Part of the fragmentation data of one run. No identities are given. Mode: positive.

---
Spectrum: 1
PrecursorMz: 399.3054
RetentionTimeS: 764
masses: [206.0293, 219.1564, 238.1551, 299.2175, 333.8793, 340.8213, 341.6853, 397.2527, 399.3049]
heights: [52, 67, 48, 61, 90, 61, 57, 54, 999]

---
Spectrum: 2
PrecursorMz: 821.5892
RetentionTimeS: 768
masses: [155.0641, 156.9485, 158.9637, 179.1327, 226.9538, 242.9309, 265.9625, 333.1602, 371.1665, 373.2388, 385.2263, 430.8985, 580.4429, 821.5963]
heights: [105, 79, 88, 84, 209, 83, 132, 81, 101, 86, 90, 81, 101, 999]

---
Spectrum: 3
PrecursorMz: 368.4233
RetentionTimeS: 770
masses: [101.0555, 123.1204, 264.2760, 276.1417, 328.0570, 345.2338, 361.8221, 368.4231]
heights: [71, 68, 55, 65, 78, 76, 65, 999]

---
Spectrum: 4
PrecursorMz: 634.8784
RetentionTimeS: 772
masses: [154.1189, 158.9604, 161.1327, 226.9510, 236.9929, 294.9344, 362.9179, 391.1481, 393.0883, 581.2462, 582.2272, 592.3766, 631.5439, 633.0985]
heights: [218, 666, 204, 999, 204, 289, 271, 222, 320, 213, 209, 218, 249, 231]

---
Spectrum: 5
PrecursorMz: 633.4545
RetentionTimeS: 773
masses: [158.9645, 226.9485, 227.9589, 267.0405, 294.8720, 294.9608, 540.4092, 599.8853, 600.3870, 611.0754, 626.5025, 630.8992, 631.4120, 633.4516]
heights: [147, 235, 50, 45, 50, 44, 43, 50, 45, 43, 55, 44, 53, 999]

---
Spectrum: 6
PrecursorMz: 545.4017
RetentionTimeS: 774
masses: [158.9773, 193.0535, 320.0929, 325.7259, 329.1148, 357.0308, 391.2782, 412.1154, 444.3134, 457.3163, 481.2569, 543.1425, 543.6621, 545.4044]
heights: [40, 32, 30, 45, 39, 28, 31, 31, 30, 37, 30, 41, 33, 999]

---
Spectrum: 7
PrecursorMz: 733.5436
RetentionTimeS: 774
masses: [158.9602, 197.0730, 226.9508, 233.1116, 321.1692, 325.2142, 326.2146, 329.2376, 379.2888, 447.2592, 564.3618, 626.3033, 675.0025, 733.5403]
heights: [97, 97, 188, 87, 89, 311, 119, 89, 89, 89, 97, 103, 95, 999]

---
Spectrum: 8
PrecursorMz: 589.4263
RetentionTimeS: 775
masses: [251.1296, 306.2790, 320.8871, 336.9124, 419.1468, 435.2182, 501.4304, 554.3758, 555.3538, 586.5677, 586.6111, 587.5026, 587.5499, 589.4266]
heights: [112, 89, 112, 91, 89, 97, 95, 97, 205, 112, 110, 89, 236, 999]

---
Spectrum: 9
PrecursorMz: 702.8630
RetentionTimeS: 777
masses: [131.8843, 138.0507, 158.9647, 160.9661, 226.8008, 226.9514, 227.9592, 231.0650, 344.9906, 362.9354, 365.1558, 371.1465, 499.9080, 669.4392]
heights: [116, 96, 340, 98, 100, 999, 96, 102, 102, 102, 96, 153, 112, 98]

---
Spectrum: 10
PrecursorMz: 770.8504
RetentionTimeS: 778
masses: [136.9072, 158.9645, 193.0785, 221.9709, 226.9499, 227.9583, 238.9089, 253.8941, 259.2404, 284.8087, 362.7588, 362.9259, 388.8529, 430.9149]
heights: [97, 271, 101, 83, 999, 103, 95, 107, 109, 87, 91, 256, 81, 137]

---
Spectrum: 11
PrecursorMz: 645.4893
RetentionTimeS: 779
masses: [158.9623, 184.9006, 226.9538, 249.9297, 277.2018, 284.2615, 326.2758, 358.1638, 371.1643, 593.2057, 601.4606, 605.4405, 612.3998, 645.4911]
heights: [103, 85, 135, 79, 79, 79, 96, 85, 343, 103, 85, 79, 87, 999]

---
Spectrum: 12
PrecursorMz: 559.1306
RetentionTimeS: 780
masses: [129.0561, 152.0257, 183.1669, 226.9414, 255.1672, 284.8117, 297.1661, 334.4074, 351.1393, 368.1956, 556.3521, 557.3864, 557.4300, 559.1308]
heights: [50, 43, 46, 47, 44, 52, 57, 43, 59, 50, 50, 56, 72, 999]

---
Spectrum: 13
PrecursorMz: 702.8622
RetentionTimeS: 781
masses: [111.1414, 129.9916, 136.1303, 158.8166, 158.9671, 226.9503, 226.9914, 227.9654, 228.9578, 273.0123, 298.0038, 362.9127, 374.2161, 524.8604]
heights: [71, 88, 80, 85, 203, 999, 91, 108, 69, 75, 69, 128, 72, 77]

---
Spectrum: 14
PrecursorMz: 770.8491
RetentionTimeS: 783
masses: [111.0408, 158.9640, 190.1250, 226.9532, 227.9474, 255.9437, 279.2002, 292.2053, 294.9501, 309.1457, 362.9273, 430.9149, 438.2092, 463.2901]
heights: [92, 631, 98, 999, 98, 92, 100, 104, 127, 104, 215, 249, 114, 94]

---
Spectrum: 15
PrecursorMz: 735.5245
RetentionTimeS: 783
masses: [158.9600, 226.9515, 279.1137, 324.9073, 362.9390, 385.1644, 392.8703, 414.2758, 442.3186, 476.2834, 484.2129, 713.8953, 716.7805, 735.5209]
heights: [64, 189, 75, 75, 92, 60, 65, 76, 60, 60, 67, 63, 75, 999]

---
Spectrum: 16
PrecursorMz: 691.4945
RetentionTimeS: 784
masses: [123.0435, 158.9686, 227.1187, 258.9907, 267.9554, 268.1640, 348.2034, 375.9397, 538.1956, 593.4678, 621.3872, 688.4818, 689.4667, 691.4964]
heights: [35, 68, 35, 38, 38, 38, 49, 37, 34, 41, 43, 35, 60, 999]

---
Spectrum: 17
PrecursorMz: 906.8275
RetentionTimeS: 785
masses: [129.9895, 158.9648, 216.9411, 226.9519, 227.9483, 294.9385, 336.9240, 362.9255, 430.9145, 437.1899, 498.9002, 566.8807, 568.8879, 634.8746]
heights: [96, 161, 93, 999, 151, 247, 89, 312, 358, 121, 228, 124, 93, 93]

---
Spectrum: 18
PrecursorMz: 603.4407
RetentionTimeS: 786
masses: [115.1148, 129.9849, 133.0847, 197.9727, 280.8055, 311.0804, 483.3374, 537.4012, 538.5600, 566.7959, 585.4265, 600.9382, 601.4478, 603.4428]
heights: [28, 24, 25, 30, 25, 24, 25, 32, 26, 26, 27, 29, 54, 999]

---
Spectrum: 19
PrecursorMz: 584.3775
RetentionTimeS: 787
masses: [106.9578, 145.1075, 170.1357, 207.1340, 226.9626, 246.9368, 317.0130, 366.3955, 515.3876, 517.3505, 518.3469, 522.9520, 550.1272, 584.3785]
heights: [59, 51, 56, 73, 51, 52, 68, 55, 52, 71, 59, 58, 57, 999]

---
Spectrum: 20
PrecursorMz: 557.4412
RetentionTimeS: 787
masses: [159.9726, 216.9321, 227.1905, 301.2099, 302.2110, 316.3082, 319.2175, 383.2762, 385.2035, 472.3346, 477.2787, 552.2673, 554.3694, 557.4440]
heights: [108, 116, 105, 999, 113, 108, 118, 105, 103, 108, 113, 113, 123, 239]

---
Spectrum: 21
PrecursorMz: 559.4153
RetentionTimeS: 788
masses: [176.1115, 280.8921, 301.2189, 302.2187, 303.1998, 391.0615, 505.9154, 524.0219, 525.8322, 537.6271, 541.4273, 542.2010, 557.4286, 559.4180]
heights: [22, 34, 38, 39, 23, 23, 21, 25, 25, 27, 32, 23, 44, 999]

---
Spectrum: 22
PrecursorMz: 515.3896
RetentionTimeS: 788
masses: [107.9687, 142.9314, 228.0372, 275.8876, 331.0058, 394.4221, 403.8979, 429.3177, 430.0768, 446.3839, 453.5061, 509.4313, 513.4110, 515.3907]
heights: [25, 28, 25, 28, 23, 26, 25, 27, 32, 26, 35, 26, 140, 999]

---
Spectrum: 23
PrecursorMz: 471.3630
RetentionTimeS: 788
masses: [129.9871, 188.0996, 220.9756, 225.2297, 242.9495, 315.0421, 368.6619, 452.2693, 468.3718, 469.1733, 469.2650, 469.3834, 469.7900, 471.3636]
heights: [40, 86, 47, 84, 51, 60, 72, 41, 48, 56, 45, 211, 45, 999]

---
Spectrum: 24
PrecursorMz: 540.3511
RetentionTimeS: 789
masses: [158.9704, 185.1143, 200.9533, 221.9886, 224.1020, 265.9579, 283.2789, 383.1825, 409.2564, 459.0415, 513.2659, 524.8879, 538.4348, 540.3532]
heights: [61, 51, 173, 60, 56, 74, 105, 51, 62, 62, 54, 55, 72, 999]

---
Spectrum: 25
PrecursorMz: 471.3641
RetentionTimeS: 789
masses: [111.0407, 129.9893, 172.1115, 263.1226, 321.1654, 345.1752, 348.9572, 428.0360, 432.9295, 436.9600, 469.2337, 469.3282, 469.3813, 471.3649]
heights: [22, 46, 19, 19, 19, 24, 19, 19, 18, 19, 19, 18, 105, 999]

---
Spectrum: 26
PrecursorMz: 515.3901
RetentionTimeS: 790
masses: [107.9699, 176.0692, 238.8902, 317.1546, 329.9492, 372.4126, 399.2195, 412.9237, 472.5636, 481.8200, 495.5162, 512.4139, 513.4037, 515.3878]
heights: [91, 66, 61, 58, 84, 73, 58, 66, 63, 79, 56, 79, 206, 999]

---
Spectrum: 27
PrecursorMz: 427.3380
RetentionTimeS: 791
masses: [158.9653, 239.1182, 252.3110, 311.2948, 311.8710, 313.1975, 337.1322, 359.0157, 385.1803, 387.2691, 388.7196, 411.1748, 425.3593, 427.3377]
heights: [55, 46, 42, 45, 51, 56, 54, 50, 50, 57, 62, 46, 191, 999]

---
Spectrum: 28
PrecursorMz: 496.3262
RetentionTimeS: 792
masses: [158.9623, 170.7984, 172.1160, 202.2110, 218.8006, 226.9512, 227.9577, 265.1402, 266.1437, 365.2282, 366.2281, 395.1502, 455.1254, 481.3925]
heights: [614, 132, 175, 140, 121, 999, 310, 124, 135, 162, 196, 229, 135, 124]

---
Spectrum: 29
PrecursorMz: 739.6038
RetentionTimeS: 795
masses: [138.0295, 226.9557, 232.8865, 243.9742, 265.9607, 301.2130, 305.3461, 366.2694, 381.2967, 381.3531, 382.3012, 383.3022, 385.2352, 619.0365]
heights: [46, 142, 41, 52, 98, 45, 44, 44, 999, 46, 197, 59, 100, 54]

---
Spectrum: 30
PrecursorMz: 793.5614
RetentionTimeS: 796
masses: [158.9607, 226.9487, 333.3017, 339.3095, 348.2249, 363.2512, 385.1822, 388.8524, 391.6873, 453.1583, 469.9148, 629.5493, 791.5980, 793.5604]
heights: [111, 205, 84, 108, 84, 113, 181, 113, 84, 97, 84, 82, 82, 999]

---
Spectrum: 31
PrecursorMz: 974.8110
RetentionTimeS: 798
masses: [157.9829, 197.1069, 197.9685, 226.9509, 227.9526, 258.8628, 310.9231, 362.9268, 430.9107, 430.9519, 498.9091, 620.5200, 634.8741, 685.9117]
heights: [81, 83, 90, 999, 109, 88, 85, 378, 319, 88, 106, 94, 94, 88]

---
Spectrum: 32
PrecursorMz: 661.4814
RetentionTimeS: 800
masses: [103.0181, 158.9654, 186.8931, 220.1218, 226.9500, 243.9438, 252.8753, 341.3078, 387.1863, 464.1739, 481.1921, 504.7845, 610.3976, 661.4816]
heights: [103, 107, 121, 92, 92, 92, 156, 90, 103, 100, 100, 103, 107, 999]

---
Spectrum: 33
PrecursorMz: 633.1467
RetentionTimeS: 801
masses: [108.1094, 158.9639, 226.9500, 283.0545, 294.9450, 309.2821, 333.0186, 362.9245, 467.4807, 564.4716, 565.1385, 596.9195, 631.1059, 633.1511]
heights: [49, 361, 512, 44, 63, 45, 50, 76, 52, 46, 55, 44, 47, 999]

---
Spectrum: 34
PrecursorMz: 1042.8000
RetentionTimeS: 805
masses: [150.8724, 158.9644, 226.9500, 230.9351, 307.9539, 320.8736, 362.9259, 367.1584, 430.9123, 431.9177, 498.8894, 566.8884, 573.3879, 763.2744]
heights: [71, 195, 999, 65, 68, 75, 456, 75, 324, 74, 89, 238, 67, 78]

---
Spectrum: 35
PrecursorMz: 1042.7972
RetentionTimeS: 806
masses: [158.9609, 226.9510, 227.9593, 294.9376, 341.3442, 362.9264, 400.4735, 430.7791, 430.9141, 498.8867, 566.8972, 571.8348, 702.8576, 767.4971]
heights: [162, 999, 170, 170, 90, 168, 90, 83, 550, 121, 171, 220, 111, 80]

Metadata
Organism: Psychotria deflexa
Acquired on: impact
Preparation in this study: Plant extracts analysed at 10x, 20x or 100x dilution by LC-MS/MS on a Bruker impact QTOF.
Study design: Leaf extracts of several Rubiaceae species (Psychotria, Palicourea, Coussarea) were profiled by LC-MS for metabolite comparison across species. Samples were run at different dilutions with several biological replicates per species.
Sample: material: plant extract; dose: 100x dilution
Dataset: Psychotria Plant Extracts
MassIVE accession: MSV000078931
